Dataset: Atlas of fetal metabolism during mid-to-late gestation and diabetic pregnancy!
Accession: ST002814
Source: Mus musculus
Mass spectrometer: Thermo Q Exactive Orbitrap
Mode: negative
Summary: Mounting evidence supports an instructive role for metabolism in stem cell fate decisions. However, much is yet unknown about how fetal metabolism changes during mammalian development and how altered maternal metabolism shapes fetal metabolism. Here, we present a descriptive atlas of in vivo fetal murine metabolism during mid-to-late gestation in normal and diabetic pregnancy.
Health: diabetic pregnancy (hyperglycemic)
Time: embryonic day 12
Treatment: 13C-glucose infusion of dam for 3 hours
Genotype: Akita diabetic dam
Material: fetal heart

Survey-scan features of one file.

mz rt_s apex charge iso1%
294.825 1014 4.4e4 - -
536.729 1014 4.1e4 - -
430.739 1014 3.7e4 - -
620.712 1014 3.2e4 - -
512.684 1014 3.1e4 - -
476.728 1014 2.2e4 - -
598.665 1014 2.1e4 - -
185.027 1014 1.7e4 - -
432.737 1014 1.7e4 - -
634.622 1014 1.5e4 - -
321.847 1014 1.4e4 - -
514.682 1014 1.4e4 - -
392.785 1014 1.2e4 - -
380.822 1017 2.8e4 - -
314.851 1017 2.7e4 - -
340.829 1017 2.2e4 - -
538.727 1017 1.8e4 - -
301.827 1017 1.6e4 - -
420.814 1017 1.5e4 - -
240.857 1017 1.5e4 - -
407.792 1017 1.3e4 - -
622.710 1017 1.3e4 - -
232.905 1021 4.6e4 - -
336.808 1021 3.0e4 - -
294.851 1021 2.1e4 - -
392.774 1021 1.9e4 - -
498.736 1021 1.8e4 - -
161.944 1021 1.8e4 - -
158.908 1021 1.7e4 - -
266.893 1021 1.6e4 - -
235.121 1021 1.5e4 - -
354.831 1021 1.3e4 - -
157.908 1021 1.2e4 - -
376.800 1024 3.8e4 - -
298.876 1024 3.4e4 - -
482.762 1024 2.3e4 - -
364.848 1024 2.2e4 - -
160.909 1024 2.0e4 - -
190.891 1024 1.6e4 - -
480.782 1024 1.6e4 - -
